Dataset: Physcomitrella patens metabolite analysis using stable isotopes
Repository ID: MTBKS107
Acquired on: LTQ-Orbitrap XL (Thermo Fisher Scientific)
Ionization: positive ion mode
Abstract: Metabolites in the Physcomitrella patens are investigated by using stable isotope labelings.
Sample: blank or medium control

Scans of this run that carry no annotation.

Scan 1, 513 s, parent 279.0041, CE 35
149.055 113
167.106 51
204.894 362
205.913 24
221.158 37
235.186 46
237.070 144
237.952 999
238.912 70
260.992 165
262.041 28
263.049 24
264.098 24

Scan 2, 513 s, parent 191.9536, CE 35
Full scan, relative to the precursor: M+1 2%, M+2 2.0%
176.951 999

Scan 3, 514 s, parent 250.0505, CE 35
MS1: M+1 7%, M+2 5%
188.983 24
209.066 999
210.882 23
226.869 258
232.020 49
234.175 134
234.972 404

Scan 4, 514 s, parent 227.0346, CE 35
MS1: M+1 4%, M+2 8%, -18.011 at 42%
121.112 21
155.060 56
169.094 55
181.019 40
185.041 39
186.068 62
191.209 72
199.242 21
209.015 999
210.016 72
211.119 89
212.027 38

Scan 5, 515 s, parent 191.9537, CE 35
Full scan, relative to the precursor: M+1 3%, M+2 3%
147.150 27
150.100 20
176.946 999
177.976 57

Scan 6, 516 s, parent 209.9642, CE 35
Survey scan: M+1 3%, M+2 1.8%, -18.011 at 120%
168.995 121
187.043 26
192.023 999
193.172 74
194.056 362
194.941 22

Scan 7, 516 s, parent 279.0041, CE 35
149.133 221
167.105 59
193.134 47
201.042 43
205.071 483
221.205 34
233.052 27
235.146 61
237.843 999
251.151 34
260.842 253
263.193 28

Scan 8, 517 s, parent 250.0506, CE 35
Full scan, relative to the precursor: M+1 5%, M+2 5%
188.936 21
209.064 999
226.966 282
231.956 50
234.215 96
234.967 444

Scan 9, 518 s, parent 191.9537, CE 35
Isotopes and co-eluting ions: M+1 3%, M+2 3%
147.123 27
176.945 999
178.051 47

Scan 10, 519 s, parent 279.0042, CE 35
149.140 232
167.006 80
193.167 34
201.137 54
204.870 639
207.058 30
235.207 62
238.026 999
251.087 34
252.879 26
261.103 236
263.111 48
264.098 34

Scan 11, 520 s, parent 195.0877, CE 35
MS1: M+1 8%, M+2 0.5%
134.179 22
138.073 331
139.083 999
152.165 67
155.008 818
172.952 55
178.038 176
179.157 74
181.171 23

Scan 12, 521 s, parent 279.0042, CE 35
149.053 150
167.030 71
193.113 45
201.014 42
205.048 588
221.185 43
233.111 26
234.998 90
237.907 999
250.957 31
253.009 25
260.827 190
263.076 47
264.084 28

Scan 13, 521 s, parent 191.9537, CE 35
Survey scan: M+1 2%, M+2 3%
177.005 999

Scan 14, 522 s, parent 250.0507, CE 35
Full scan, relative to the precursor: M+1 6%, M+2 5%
189.054 30
192.965 22
209.020 999
211.120 22
226.951 277
231.958 44
234.041 111
234.887 455

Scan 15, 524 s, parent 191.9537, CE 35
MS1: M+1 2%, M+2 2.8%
176.972 999

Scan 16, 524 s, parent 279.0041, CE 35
149.075 219
166.999 63
193.097 87
201.114 75
204.894 843
206.964 40
221.040 45
223.148 32
235.142 84
238.022 999
252.999 32
255.800 90
260.828 276
263.091 46

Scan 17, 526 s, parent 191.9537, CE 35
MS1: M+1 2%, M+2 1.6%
176.979 999

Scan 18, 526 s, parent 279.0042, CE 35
167.162 65
193.106 77
201.052 65
204.921 629
207.095 32
221.111 36
235.290 48
237.841 999
260.850 176
263.054 25

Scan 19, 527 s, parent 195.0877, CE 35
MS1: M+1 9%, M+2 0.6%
111.086 21
135.882 23
138.173 459
149.901 22
151.920 53
154.961 999
168.100 33
173.083 22
178.057 267
179.107 105

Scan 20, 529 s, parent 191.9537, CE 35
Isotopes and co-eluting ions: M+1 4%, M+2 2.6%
176.930 999

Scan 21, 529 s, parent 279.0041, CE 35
149.044 174
167.044 69
193.040 34
201.174 45
204.886 671
206.996 26
220.874 45
235.148 91
237.862 999
251.203 34
253.049 26
255.741 73
260.965 208
262.906 49

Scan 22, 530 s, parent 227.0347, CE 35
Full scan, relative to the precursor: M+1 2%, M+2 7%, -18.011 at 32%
155.057 93
167.101 36
169.156 90
181.092 47
184.970 29
186.096 82
191.198 109
199.144 26
209.005 999
210.004 79
211.156 60
212.039 42

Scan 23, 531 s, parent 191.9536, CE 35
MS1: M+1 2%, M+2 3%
147.082 24
177.003 999
177.977 55

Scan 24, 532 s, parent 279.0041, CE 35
149.142 190
167.084 67
193.078 67
201.055 67
205.035 567
220.982 45
235.139 76
237.892 999
251.102 22
260.921 248
263.123 43

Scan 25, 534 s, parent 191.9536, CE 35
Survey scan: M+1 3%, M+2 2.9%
176.977 999

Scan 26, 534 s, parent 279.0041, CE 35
149.128 161
167.103 59
193.153 88
201.210 61
204.987 640
221.028 38
222.952 41
235.152 93
237.855 999
251.152 23
253.045 41
260.898 229
263.081 47
264.144 42

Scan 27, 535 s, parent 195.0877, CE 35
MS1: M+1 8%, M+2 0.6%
139.089 999
151.144 21
152.079 52
154.963 806
173.074 26
178.051 233
179.113 37

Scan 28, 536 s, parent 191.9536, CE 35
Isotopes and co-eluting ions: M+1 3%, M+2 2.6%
147.077 29
175.032 21
177.015 999
178.041 52

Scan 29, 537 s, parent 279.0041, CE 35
149.002 196
167.042 63
193.092 87
201.018 78
204.889 865
221.075 39
223.117 39
235.243 89
238.047 999
251.256 42
255.711 104
261.041 252
263.017 46
264.024 54

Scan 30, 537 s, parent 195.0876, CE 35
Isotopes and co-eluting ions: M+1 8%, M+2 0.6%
138.076 355
139.129 999
152.154 70
154.986 853
160.032 24
166.006 20
173.000 47
178.043 233
179.142 72

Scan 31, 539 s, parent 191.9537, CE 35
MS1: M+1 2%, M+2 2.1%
176.955 999

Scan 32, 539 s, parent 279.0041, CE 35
149.037 186
167.051 61
193.066 57
201.171 58
204.940 732
207.131 24
221.116 47
235.165 48
237.931 999
252.971 35
261.044 205
263.150 56
264.103 48

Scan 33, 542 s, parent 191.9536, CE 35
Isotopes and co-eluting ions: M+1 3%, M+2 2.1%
176.965 999

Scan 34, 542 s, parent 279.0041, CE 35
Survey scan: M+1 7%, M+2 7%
149.142 207
167.026 74
193.145 58
201.240 53
205.019 533
207.206 35
221.085 64
235.132 84
237.845 999
253.009 44
255.105 26
255.777 74
260.870 208
263.159 43

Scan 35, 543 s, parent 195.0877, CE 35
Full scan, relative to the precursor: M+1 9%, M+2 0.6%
134.155 29
138.102 363
139.163 999
150.061 22
151.121 41
152.033 57
154.993 871
160.108 22
168.174 23
173.012 54
177.993 225
179.137 89
179.994 23
181.085 28

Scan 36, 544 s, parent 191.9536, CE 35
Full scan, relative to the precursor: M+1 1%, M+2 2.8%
176.961 999

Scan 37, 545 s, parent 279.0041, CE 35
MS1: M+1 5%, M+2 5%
149.057 240
167.049 81
193.069 99
201.078 68
205.038 628
207.042 38
221.047 72
233.073 33
235.073 111
237.857 999
253.051 34
260.849 262
263.044 36
264.021 23

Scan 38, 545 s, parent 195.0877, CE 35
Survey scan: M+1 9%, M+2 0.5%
138.121 363
139.162 999
152.084 54
154.953 726
166.051 22
173.095 30
177.970 202
179.140 52

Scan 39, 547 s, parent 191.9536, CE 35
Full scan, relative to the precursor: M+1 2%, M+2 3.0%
176.946 999

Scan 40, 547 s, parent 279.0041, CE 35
149.033 286
167.120 50
193.105 63
201.046 60
204.938 767
207.065 26
221.138 58
233.042 41
235.097 109
237.848 999
251.144 36
252.797 39
260.916 242
263.163 55

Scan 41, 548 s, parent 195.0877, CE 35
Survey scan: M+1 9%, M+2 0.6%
113.972 28
138.049 330
139.174 999
152.077 53
155.042 706
172.833 31
178.072 181
179.121 44

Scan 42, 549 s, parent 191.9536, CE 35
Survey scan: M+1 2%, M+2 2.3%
176.944 999

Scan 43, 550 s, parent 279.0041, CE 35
149.149 180
167.064 74
193.192 66
201.109 58
204.993 581
221.145 73
222.253 26
223.147 28
235.102 117
237.919 999
255.715 110
260.879 246
263.047 62
264.040 33

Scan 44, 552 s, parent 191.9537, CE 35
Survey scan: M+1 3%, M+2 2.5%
176.953 999

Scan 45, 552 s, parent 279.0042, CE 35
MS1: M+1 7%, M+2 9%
149.145 250
167.122 78
193.079 50
201.022 49
204.983 779
223.036 39
235.029 69
236.237 32
237.237 78
237.930 999
253.188 27
260.895 242
263.071 39
264.000 32

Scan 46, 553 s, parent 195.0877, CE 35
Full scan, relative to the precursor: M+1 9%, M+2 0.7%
138.095 346
139.152 999
152.084 50
154.978 855
168.173 21
173.022 44
178.030 207
179.119 55

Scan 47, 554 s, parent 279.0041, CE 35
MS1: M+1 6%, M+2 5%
149.148 203
167.005 61
193.073 32
201.128 56
204.897 749
220.957 54
233.164 32
234.930 102
237.925 999
256.052 37
260.841 193
263.280 24
264.191 32

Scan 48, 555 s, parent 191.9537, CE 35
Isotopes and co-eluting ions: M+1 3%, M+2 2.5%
176.983 999

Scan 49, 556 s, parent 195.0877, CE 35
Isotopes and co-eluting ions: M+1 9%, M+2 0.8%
138.102 330
139.107 999
152.012 35
154.992 776
166.087 26
173.130 24
178.015 193
179.110 66

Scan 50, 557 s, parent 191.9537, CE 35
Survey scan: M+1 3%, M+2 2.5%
176.991 999

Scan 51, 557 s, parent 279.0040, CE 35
149.125 190
167.116 45
192.964 75
201.114 36
204.886 725
207.087 52
221.095 82
234.954 110
237.826 999
251.071 34
255.121 43
255.862 67
260.837 234
263.060 42

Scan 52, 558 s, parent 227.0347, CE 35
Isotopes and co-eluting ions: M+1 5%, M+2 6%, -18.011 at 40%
155.060 91
169.094 50
181.178 40
183.084 23
184.816 34
186.010 73
191.166 56
195.175 65
199.149 32
209.032 999
209.885 121
210.930 79
211.937 28

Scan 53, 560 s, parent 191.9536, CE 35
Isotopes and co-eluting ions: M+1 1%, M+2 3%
176.949 999

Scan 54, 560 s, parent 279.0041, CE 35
149.103 120
167.007 53
193.138 62
201.131 38
205.025 427
223.143 22
235.058 68
237.820 999
260.871 230
263.108 49
263.969 23

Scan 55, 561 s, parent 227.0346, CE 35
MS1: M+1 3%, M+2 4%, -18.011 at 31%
154.997 81
169.148 53
186.108 54
191.098 79
209.021 999
210.028 58
211.014 82

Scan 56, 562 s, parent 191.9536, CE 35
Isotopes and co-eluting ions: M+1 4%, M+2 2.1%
147.081 27
175.099 24
176.956 999
177.951 59

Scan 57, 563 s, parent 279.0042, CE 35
149.071 217
166.934 47
193.055 48
201.084 34
204.876 587
206.876 31
221.023 42
223.090 23
235.091 69
237.951 999
255.148 36
255.826 87
260.890 229
263.086 58

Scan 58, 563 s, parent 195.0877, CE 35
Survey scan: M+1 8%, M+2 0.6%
89.069 22
138.123 428
139.067 999
152.096 52
154.938 967
172.932 39
178.118 207
179.131 78

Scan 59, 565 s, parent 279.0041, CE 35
149.087 268
167.042 67
193.206 55
201.189 50
205.023 710
207.056 33
220.985 45
223.089 21
235.012 109
236.269 35
237.925 999
253.057 30
260.974 290
264.023 54

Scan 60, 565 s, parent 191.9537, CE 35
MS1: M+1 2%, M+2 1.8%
177.002 999

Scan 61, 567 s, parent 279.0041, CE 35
149.055 229
167.157 65
193.199 44
201.189 59
205.003 568
207.123 27
221.063 38
233.119 38
235.089 67
237.838 999
250.836 24
260.876 264
261.771 25
263.040 31

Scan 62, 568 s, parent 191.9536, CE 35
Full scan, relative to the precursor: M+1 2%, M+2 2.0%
176.955 999

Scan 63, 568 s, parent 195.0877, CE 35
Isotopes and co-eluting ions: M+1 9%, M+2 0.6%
111.135 21
138.159 326
139.094 999
151.156 25
152.144 44
154.972 872
173.024 36
178.000 172
179.159 87

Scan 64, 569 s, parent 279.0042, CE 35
149.002 122
167.031 48
204.871 412
205.957 31
221.186 38
235.229 29
237.836 999
238.890 89
255.730 72
259.969 52
260.902 194
262.057 35
263.184 23
265.086 23

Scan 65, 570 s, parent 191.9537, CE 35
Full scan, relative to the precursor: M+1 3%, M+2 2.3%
176.992 999

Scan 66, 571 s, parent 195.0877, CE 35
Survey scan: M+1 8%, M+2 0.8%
133.107 23
138.086 357
139.090 999
151.093 30
152.142 45
155.041 902
172.885 64
178.023 235
179.171 52

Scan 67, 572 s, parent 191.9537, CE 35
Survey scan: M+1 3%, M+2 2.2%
176.964 999

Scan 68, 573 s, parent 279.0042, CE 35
149.078 266
167.047 92
193.019 90
201.139 89
204.982 849
207.072 41
221.126 44
223.107 39
235.140 126
237.816 999
255.302 89
256.056 52
260.967 295
263.093 76

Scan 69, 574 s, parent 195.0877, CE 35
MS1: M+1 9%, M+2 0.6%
133.168 21
134.147 24
138.047 304
139.174 999
151.156 23
152.109 59
154.945 777
172.969 49
178.014 208
179.219 60
181.056 26

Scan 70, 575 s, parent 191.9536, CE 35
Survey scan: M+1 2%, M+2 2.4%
177.027 999

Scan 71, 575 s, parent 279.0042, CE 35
149.058 191
167.048 69
193.048 53
201.208 64
205.002 682
206.998 26
220.949 33
222.919 43
233.045 23
235.201 64
238.058 999
260.971 230
263.087 41
263.951 39

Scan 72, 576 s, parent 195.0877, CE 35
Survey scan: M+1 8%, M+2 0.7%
138.128 313
139.124 999
151.892 75
154.980 686
159.974 36
172.996 32
178.125 215
179.202 55
179.986 22

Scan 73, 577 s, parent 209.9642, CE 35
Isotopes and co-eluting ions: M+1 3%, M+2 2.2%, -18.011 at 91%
168.963 45
179.192 44
191.183 647
191.984 999
193.034 926
194.069 137
195.028 103

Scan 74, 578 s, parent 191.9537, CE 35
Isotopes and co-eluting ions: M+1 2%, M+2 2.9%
176.961 999

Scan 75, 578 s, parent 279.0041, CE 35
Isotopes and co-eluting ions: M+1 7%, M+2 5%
149.107 188
167.124 63
193.043 51
201.093 66
204.889 653
207.072 26
221.061 35
235.101 97
237.910 999
250.979 24
260.935 223
263.075 30
263.940 24

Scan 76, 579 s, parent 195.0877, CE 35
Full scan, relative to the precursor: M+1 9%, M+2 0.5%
132.976 22
134.088 20
138.157 416
139.080 999
152.134 41
154.957 772
172.931 43
178.011 191
179.104 41

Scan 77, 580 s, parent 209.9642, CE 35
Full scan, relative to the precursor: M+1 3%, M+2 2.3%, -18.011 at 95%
169.047 40
179.155 43
191.155 622
191.992 999
193.064 830
194.020 126
195.048 97

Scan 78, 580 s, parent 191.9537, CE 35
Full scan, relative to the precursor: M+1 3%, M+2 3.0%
176.915 999

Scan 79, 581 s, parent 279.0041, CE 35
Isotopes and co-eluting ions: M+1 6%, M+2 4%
149.133 207
166.997 66
193.128 47
201.105 67
205.011 618
207.178 40
235.133 108
236.921 66
237.876 999
251.003 34
255.101 43
255.794 64
261.010 233
263.055 66

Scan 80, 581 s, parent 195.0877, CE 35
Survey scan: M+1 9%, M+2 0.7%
139.152 999
151.167 23
152.103 29
155.052 876
172.995 35
178.052 215
179.099 59

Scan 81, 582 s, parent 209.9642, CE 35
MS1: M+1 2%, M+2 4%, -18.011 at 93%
169.007 47
179.146 52
191.976 966
193.054 999
194.062 134
194.997 129

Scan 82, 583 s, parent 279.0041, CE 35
149.092 226
167.122 59
193.249 74
201.123 53
204.867 756
207.031 28
221.058 67
235.126 72
237.924 999
253.119 25
255.721 88
260.926 289
263.057 61
264.067 25

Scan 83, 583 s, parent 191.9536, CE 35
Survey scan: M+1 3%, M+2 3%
176.956 999

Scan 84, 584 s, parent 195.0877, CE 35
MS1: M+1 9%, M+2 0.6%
111.107 21
138.144 349
139.052 999
152.000 59
154.927 784
166.069 25
172.950 24
178.027 169
179.050 55

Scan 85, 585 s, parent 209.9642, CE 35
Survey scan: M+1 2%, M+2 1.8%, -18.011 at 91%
169.084 27
179.102 28
191.094 456
191.976 999
193.017 645
194.021 113
195.048 69

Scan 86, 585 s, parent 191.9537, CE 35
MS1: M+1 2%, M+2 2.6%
176.950 999

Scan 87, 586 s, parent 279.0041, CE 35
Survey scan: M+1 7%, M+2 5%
149.117 205
167.067 100
193.108 52
201.147 52
205.078 582
207.110 36
221.039 48
235.213 63
237.846 999
255.743 81
260.277 38
260.967 176
263.097 34
264.248 40

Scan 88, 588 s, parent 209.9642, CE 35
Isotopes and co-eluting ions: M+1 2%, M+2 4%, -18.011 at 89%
169.000 37
179.191 41
191.160 614
191.995 999
193.016 797
194.033 127
195.036 91

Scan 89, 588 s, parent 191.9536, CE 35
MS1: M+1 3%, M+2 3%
176.935 999

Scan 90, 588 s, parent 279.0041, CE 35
149.130 182
167.051 68
193.133 53
201.043 55
204.968 764
207.142 47
221.037 38
223.118 29
235.204 50
237.829 999
251.158 28
260.875 227
263.110 47
263.986 41

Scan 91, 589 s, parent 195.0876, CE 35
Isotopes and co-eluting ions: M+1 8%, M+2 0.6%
139.125 999
151.169 27
152.034 50
155.019 898
172.990 32
178.087 222
179.047 79
